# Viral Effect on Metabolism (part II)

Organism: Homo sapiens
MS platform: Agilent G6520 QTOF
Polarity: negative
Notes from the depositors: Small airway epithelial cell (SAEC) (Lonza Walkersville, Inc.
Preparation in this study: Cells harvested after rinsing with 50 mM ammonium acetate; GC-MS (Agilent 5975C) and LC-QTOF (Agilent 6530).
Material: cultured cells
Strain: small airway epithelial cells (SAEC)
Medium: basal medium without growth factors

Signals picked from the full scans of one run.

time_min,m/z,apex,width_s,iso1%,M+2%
0.47,249.025,6.0e3,12,-,-
0.64,230.989,2.7e3,25,-,-
0.65,249.029,6.2e3,15,-,-
0.84,249.024,6.4e3,19,-,-
1.15,180.991,2.7e3,119,-,-
1.74,219.175,5.4e3,5,19,-
1.75,59.015,9.7e3,23,-,-
1.75,315.287,3.3e3,11,26,-
1.77,816.570,1.0e4,12,55,-
1.77,846.588,5.5e3,20,-,-
1.77,844.595,4.8e3,18,57,-
1.77,235.181,3.6e3,7,-,-
1.77,804.589,3.2e3,11,51,-
1.79,818.565,1.6e4,16,44,52
1.79,790.546,1.5e4,11,42,99
1.79,389.326,7.0e3,9,-,-
1.79,788.541,5.5e3,12,45,-
1.79,776.571,4.1e3,12,50,-
1.80,764.532,9.6e3,8,-,-
1.82,763.561,1.2e4,6,-,-
1.82,761.571,8.0e3,6,-,-
1.82,762.549,5.5e3,6,-,-
1.82,766.526,5.4e3,10,47,20
1.82,778.562,5.3e3,16,49,45
1.82,765.548,5.2e3,6,-,-
1.82,432.264,3.5e3,17,-,-
1.82,737.532,2.9e3,13,-,-
1.82,616.467,2.9e3,9,-,-
1.84,449.337,4.5e3,6,-,-
1.84,735.534,3.4e3,14,-,-
1.84,736.526,3.4e3,6,-,-
1.84,448.262,2.8e3,9,-,-
1.84,806.588,2.8e3,17,-,-
1.85,607.383,5.4e3,15,44,-
1.85,734.533,3.9e3,21,-,-
1.85,755.458,3.0e3,14,53,-
1.85,582.359,2.8e3,5,-,-
1.85,847.591,2.7e3,21,51,-
1.87,536.503,7.3e3,20,38,-
1.87,794.948,4.1e3,6,-,-
1.87,165.023,3.5e3,16,-,-
1.87,744.954,3.4e3,7,-,-
1.87,844.946,3.3e3,7,-,-
1.87,230.990,3.1e3,71,-,-
1.87,894.944,3.1e3,6,-,-
1.87,538.517,2.9e3,20,34,-
1.87,694.957,2.8e3,7,-,-
1.89,275.219,3.0e3,13,-,-
1.89,414.253,2.8e3,16,-,-
1.90,572.479,9.2e3,19,-,-
1.90,461.286,3.1e3,18,-,-
1.90,434.295,2.7e3,16,-,-
1.92,247.047,9.7e3,16,-,-
1.92,249.028,5.6e3,20,-,-
1.92,581.367,5.2e3,20,-,-
1.92,407.279,4.9e3,17,34,-
1.92,121.030,3.9e3,18,-,-
1.92,165.020,3.5e3,9,-,-
1.92,447.275,2.7e3,14,-,-
1.95,416.268,4.6e3,21,36,-
1.97,433.294,8.4e3,20,-,-
1.99,574.486,6.3e3,19,-,-
1.99,573.482,4.0e3,20,-,-
1.99,122.968,3.4e3,26,-,-
2.00,138.941,2.6e3,30,-,-
2.12,219.175,7.7e3,14,22,-
2.25,205.159,3.0e3,8,-,-
2.30,351.092,2.7e3,11,33,-
2.32,172.958,3.3e4,8,-,-
2.32,154.947,2.4e4,8,-,-
2.32,136.937,6.9e3,8,-,-
2.32,186.973,5.3e3,8,15,-
2.32,173.957,3.8e3,7,-,-
2.32,174.956,2.9e3,8,-,-
2.32,168.964,2.9e3,6,-,-
2.33,285.046,6.8e3,8,22,-
2.33,253.021,5.6e3,8,-,-
2.33,237.091,5.0e3,9,14,-
2.33,536.503,3.7e3,8,42,-
2.33,171.138,3.4e3,92,-,-
2.33,155.947,3.0e3,8,-,-
2.33,115.076,2.9e3,15,-,-
2.35,955.971,1.1e4,12,27,38
2.35,116.928,3.8e3,8,-,-
2.37,119.036,1.3e5,12,7,-
2.37,966.996,1.0e5,11,20,3
2.37,982.991,8.4e4,10,20,4
2.37,966.000,5.1e4,12,-,-
2.37,940.000,1.8e4,9,21,4
2.37,996.011,1.6e4,13,23,5
2.37,125.008,1.1e4,8,-,-
2.37,284.267,7.5e3,13,-,-
2.37,336.327,4.3e3,13,32,-
2.37,1015.983,3.5e3,12,40,18
2.37,325.184,3.3e3,13,32,-
2.37,311.168,3.2e3,11,-,-
2.37,867.002,3.2e3,10,23,-
2.37,882.996,3.2e3,10,20,-
2.37,715.974,2.7e3,9,24,-
2.38,792.540,3.2e4,4,44,37
2.38,818.567,3.0e4,5,49,91
2.38,846.589,1.7e4,4,46,30
2.38,778.565,1.5e4,5,44,55
2.38,806.589,9.5e3,4,48,-
2.38,767.530,6.7e3,4,-,-
2.38,253.218,6.0e3,13,19,-
2.38,699.515,5.5e3,13,-,-
2.38,754.550,3.6e3,6,-,-
2.38,671.466,3.5e3,4,-,-
2.40,763.565,2.8e4,5,-,-
2.40,764.548,2.0e4,5,-,-
2.40,761.575,1.8e4,6,-,-
2.40,790.546,1.7e4,5,45,-
2.40,742.537,1.6e4,11,47,-
2.40,765.565,1.3e4,7,-,-
2.40,724.526,1.2e4,8,-,-
2.40,816.570,1.1e4,5,52,-
2.40,844.597,9.1e3,5,-,-
2.40,616.469,9.1e3,4,44,-
2.40,726.540,9.0e3,8,41,-
2.40,776.572,6.8e3,4,-,-
2.40,722.512,6.7e3,7,48,-
2.40,748.531,6.2e3,4,56,-
2.40,737.534,6.1e3,5,-,-
2.40,788.542,5.5e3,4,44,-
2.40,735.535,4.7e3,6,-,-
2.40,736.526,4.4e3,6,-,-
2.40,739.529,4.3e3,7,-,-
2.40,753.553,4.3e3,6,-,-
2.40,751.546,4.1e3,4,-,-
2.40,741.526,3.5e3,9,-,-
2.40,697.486,3.3e3,4,-,-
2.40,618.483,3.2e3,4,-,-
2.40,702.534,3.0e3,11,-,-
2.42,235.181,3.1e4,4,-,-
2.42,233.154,1.7e4,5,-,-
2.42,264.159,1.4e4,5,-,-
2.42,759.563,4.1e3,7,48,-
2.42,554.336,2.9e3,5,-,-
2.42,734.539,2.9e3,9,-,-
2.42,556.326,2.9e3,6,-,-
2.42,733.543,2.7e3,6,-,-
2.43,253.075,3.1e3,11,-,-
2.45,744.549,2.8e3,12,-,-
2.47,696.495,2.9e3,11,50,-
2.48,714.506,1.7e4,9,48,-
2.48,700.527,1.3e4,14,46,-
2.48,698.512,8.3e3,9,-,-
2.48,716.522,8.2e3,13,40,11
2.48,356.102,3.4e3,7,-,-
2.48,712.491,3.0e3,9,42,-
2.50,672.496,1.1e4,9,45,22
2.50,688.491,8.1e3,9,40,12
2.50,686.476,7.3e3,8,40,-
2.52,253.073,2.7e3,153,-,-
2.53,894.942,2.9e3,8,-,-
2.55,844.946,2.9e3,15,-,-
2.57,794.949,3.1e3,19,24,-
2.62,744.952,2.8e3,22,-,-
2.65,388.155,3.1e3,9,26,-
2.67,694.955,2.7e3,12,15,-
2.68,247.049,8.3e3,73,-,-
2.73,249.027,5.0e3,15,-,-
2.75,797.532,1.1e4,8,47,-
2.75,799.548,1.0e4,9,47,28
2.75,795.516,6.3e3,9,47,-
2.75,594.962,2.7e3,29,18,-
2.78,773.533,4.5e4,8,45,16
2.78,771.517,2.3e4,8,45,-
2.78,769.502,6.4e3,8,49,-
2.80,745.501,2.7e4,8,44,-
2.80,304.061,5.2e3,25,-,-
2.82,743.487,8.3e3,8,48,-
2.83,719.485,7.7e3,15,41,25
2.85,717.471,4.8e3,9,44,-
2.90,421.225,7.9e4,8,22,8
2.90,464.312,6.3e3,10,-,-
2.90,530.323,3.1e3,10,33,-
2.92,381.231,8.3e3,8,20,13
2.92,425.257,5.5e3,8,32,15
2.92,288.071,3.2e3,23,-,-
2.92,469.284,3.0e3,8,34,-
2.93,465.304,3.3e4,8,31,10
2.93,134.047,3.2e4,23,9,-
2.93,337.207,1.0e4,4,-,-
2.93,266.089,7.0e3,23,-,-
2.95,747.517,2.0e4,17,44,16
2.95,462.298,6.8e3,11,42,-
2.95,480.306,6.1e3,13,35,-
2.97,302.065,1.3e4,25,17,-
2.97,326.110,1.2e4,23,18,-
2.97,502.291,5.8e3,12,35,-
2.98,581.514,1.6e4,9,41,9
2.98,436.282,1.4e4,11,-,-
2.98,249.025,5.1e3,10,-,-
2.98,500.276,3.9e3,11,30,-
3.02,478.292,2.1e4,11,36,-
3.02,293.179,1.6e4,9,20,9
3.02,299.132,6.5e3,8,21,-
3.02,441.252,4.7e3,10,27,14
3.03,353.200,1.6e4,8,18,-
3.03,397.226,9.0e3,9,21,10
3.03,230.987,4.0e3,96,-,-
3.03,437.284,3.4e3,11,31,-
3.03,476.278,3.3e3,11,27,-
3.03,485.278,2.7e3,9,-,-
3.05,309.174,1.8e4,8,18,-
3.05,279.038,8.6e3,24,-,-
3.05,330.980,2.9e3,95,-,-
3.07,281.033,3.5e3,22,-,-
3.08,243.062,4.8e3,22,-,-
3.08,452.276,4.4e3,11,31,-
3.10,339.199,5.6e3,10,27,-
3.12,450.262,6.7e3,12,30,-
3.13,265.148,5.3e4,9,15,7
3.13,280.984,3.7e3,99,-,-
3.15,250.144,7.9e3,8,-,-
3.15,180.991,3.2e3,100,-,-
3.15,509.216,2.9e3,9,34,-
3.18,325.184,2.2e4,9,21,-
3.20,233.045,7.3e3,67,15,-
3.22,365.341,4.2e3,9,-,-
3.23,249.025,5.5e3,11,-,-
3.27,311.168,2.0e4,10,20,7
3.35,297.153,9.4e3,9,21,-
3.35,337.310,2.9e3,10,32,-
3.37,285.100,1.2e4,392,18,-
3.38,215.032,1.8e4,42,10,37
3.42,311.295,4.2e3,10,-,-
3.45,130.993,3.4e3,97,-,-
3.48,309.279,6.2e3,11,22,-
3.48,271.084,2.8e3,90,-,-
3.52,887.564,3.4e4,14,46,-
3.52,209.075,3.6e3,11,-,-
3.55,885.549,2.1e4,13,50,-
3.55,249.023,6.0e3,15,-,-
3.57,305.248,6.4e3,12,23,-
3.57,883.533,5.6e3,13,-,-
3.57,307.263,5.4e3,11,20,-
3.57,379.250,4.9e3,9,31,20
3.58,283.264,3.8e5,10,19,2
3.62,861.549,3.7e4,13,49,-
3.62,859.533,2.1e4,13,46,-
3.62,328.231,6.6e3,11,-,-
3.62,884.536,2.9e3,14,-,-
3.63,134.047,2.2e5,19,7,-
3.63,857.517,5.3e3,14,61,-
3.63,171.102,4.8e3,12,12,-
3.65,171.134,3.2e3,9,-,-
3.67,281.248,1.8e5,10,19,-
3.68,835.532,3.2e4,13,43,13
3.68,269.248,6.4e3,12,21,-
3.70,401.054,2.8e3,11,-,-
3.72,833.518,3.5e4,12,48,-
3.72,399.083,3.0e3,8,-,-
3.73,166.051,5.9e3,9,15,-
3.73,831.502,4.8e3,15,55,-
3.75,279.232,2.0e4,12,22,-
3.78,807.502,1.8e4,12,44,23
3.78,267.232,3.3e3,12,-,-
3.80,255.233,2.8e5,11,17,2
3.80,367.105,4.1e3,41,-,-
3.80,351.220,3.4e3,12,38,20
3.82,248.973,2.1e4,97,-,-
3.82,805.486,5.2e3,13,51,-
3.82,310.150,3.5e3,18,-,-
3.83,59.014,8.7e3,120,-,-
3.87,297.243,1.3e4,12,22,-
3.87,113.024,3.9e3,45,-,-
3.88,253.217,3.1e4,13,18,-
3.88,89.025,6.8e3,57,-,-
3.88,358.241,5.7e3,13,29,-
3.88,529.157,4.1e3,20,33,-
3.92,241.217,9.2e3,14,19,-
3.92,423.108,5.0e3,25,20,-
3.93,130.087,1.4e5,24,8,-
3.93,399.078,4.8e3,11,-,-
3.97,472.200,1.6e4,22,23,7
3.97,327.289,3.8e3,13,-,-
3.98,494.182,3.3e3,23,-,-
4.00,509.287,9.9e3,15,34,-
4.07,227.201,3.2e4,11,17,-
4.08,249.033,3.3e3,33,-,-
4.13,269.215,5.1e3,11,-,-
4.15,225.185,4.1e3,13,18,-
4.22,641.374,1.4e4,13,40,10
4.22,337.234,3.6e3,15,32,-
4.22,481.252,3.3e3,15,43,-
4.23,335.235,5.1e3,12,-,-
4.23,321.242,4.3e3,13,26,-
4.23,663.355,3.8e3,15,34,-
4.23,438.319,3.6e3,15,-,-
4.25,299.259,1.1e6,12,19,2
4.25,193.054,7.8e3,379,-,-
4.25,321.240,4.5e3,13,25,-
4.25,511.329,3.2e3,13,31,-
4.27,336.248,3.1e3,28,-,-
4.37,378.088,2.9e4,75,-,-
4.37,234.042,4.2e3,36,-,-
4.38,117.075,9.5e4,33,10,-
4.38,296.134,1.1e4,32,-,-
4.38,199.170,8.5e3,14,-,-
4.38,256.135,4.2e3,27,-,-
4.40,481.172,5.0e3,37,28,-
4.40,502.151,3.4e3,42,-,-
4.42,379.081,7.8e4,76,15,-
4.42,271.104,1.1e4,30,14,10
4.43,116.072,1.6e6,32,-,-
4.43,255.132,3.1e4,29,-,-
4.43,328.143,2.7e4,30,19,-
4.43,156.064,8.7e3,37,-,-
4.43,496.143,6.0e3,36,23,20
4.45,458.187,2.5e5,30,19,5
4.45,377.085,2.1e5,74,-,-
4.45,480.168,2.2e4,39,-,-
4.45,244.137,6.4e3,12,19,7
4.48,597.247,6.3e3,31,-,-
4.48,381.082,3.1e3,83,-,-
4.52,838.260,3.3e3,43,-,-
4.53,822.285,9.3e3,42,40,14
4.55,198.075,6.0e3,43,-,-
4.57,209.069,3.6e3,274,-,-
4.62,271.228,3.1e3,15,-,-
4.62,185.155,2.8e3,15,-,-
4.63,472.180,4.7e3,32,-,-
4.73,686.233,3.0e3,26,20,-
4.75,171.139,1.0e4,16,-,-
4.75,741.183,5.1e3,69,35,-
4.77,253.123,7.2e3,14,27,-
4.77,1069.304,3.0e3,19,39,20
4.78,341.109,7.0e5,71,13,3
4.78,683.224,1.7e5,32,27,8
4.78,404.103,2.5e4,72,-,-
4.80,401.129,5.6e4,24,18,5
4.80,705.205,3.7e4,21,28,9
4.82,743.171,4.8e3,25,31,15
4.83,721.180,9.3e3,28,31,-
4.83,727.187,4.3e3,23,30,14
4.85,363.090,3.9e4,82,14,-
4.85,405.107,3.9e3,76,-,-
4.85,1034.990,3.9e3,6,-,-
4.87,179.056,2.6e4,58,-,-
4.87,423.109,6.0e3,22,-,-
4.87,399.068,5.2e3,56,-,-
4.88,456.170,7.5e3,19,-,-
4.88,239.077,5.4e3,34,-,-
4.92,315.253,5.4e3,16,25,-
4.93,385.072,4.8e3,46,-,-
4.97,157.123,3.2e4,14,12,-
5.00,114.056,3.2e4,33,-,-
5.03,138.019,5.1e3,12,-,-
5.07,1151.706,1.2e4,14,70,44
5.07,249.027,5.2e3,60,-,-
5.07,280.984,3.0e3,36,-,-
5.08,164.072,2.6e4,14,12,-
5.10,253.073,2.7e3,212,-,-
5.13,247.047,9.9e3,32,-,-
5.13,545.198,3.1e3,16,32,-
5.15,129.056,1.5e4,17,-,-
5.18,203.082,7.6e4,17,14,-
5.20,599.319,1.1e4,14,32,-
5.20,143.107,5.3e3,24,-,-
5.20,621.304,3.9e3,15,34,-
5.20,241.038,3.1e3,18,-,-
5.22,225.068,8.3e3,19,-,-
5.22,415.153,2.7e3,19,32,-
5.27,597.303,4.8e3,18,32,-
5.28,282.084,7.7e3,25,17,-
5.30,148.043,1.3e4,19,9,-
5.30,280.985,3.0e3,151,-,-
5.30,271.084,2.7e3,231,-,-
5.32,814.557,5.8e3,14,48,26
5.33,812.543,7.6e3,16,48,-
5.37,810.525,4.8e3,17,55,-
5.40,187.133,3.1e3,24,-,-
5.42,788.543,3.1e4,16,46,13
5.43,129.090,3.2e3,25,-,-
5.45,784.511,4.3e3,18,52,-
5.47,786.527,2.7e4,17,47,-
5.52,782.493,3.0e3,20,47,-
5.57,760.511,3.2e4,18,46,12
5.60,983.995,7.7e3,9,23,-
5.63,758.496,1.2e4,19,48,-
5.67,61.989,4.0e3,32,-,-
5.82,732.480,5.6e3,23,48,22
5.83,248.972,1.6e4,314,-,-
5.97,135.031,1.3e4,23,10,-
6.35,233.045,7.7e3,178,-,-
6.70,325.021,2.9e3,55,-,-
6.72,267.073,2.3e4,31,14,-
6.72,285.045,3.2e3,155,-,-
6.77,135.031,6.3e3,35,-,-
6.78,289.060,3.3e3,25,22,-
6.83,325.021,3.7e3,64,-,-
7.17,180.066,8.6e3,36,-,-
7.38,180.991,3.4e3,264,-,-
7.52,130.992,3.0e3,270,-,-
7.55,121.030,3.2e3,67,-,-
7.65,116.962,2.9e3,182,-,-
7.67,249.030,6.5e3,131,13,-
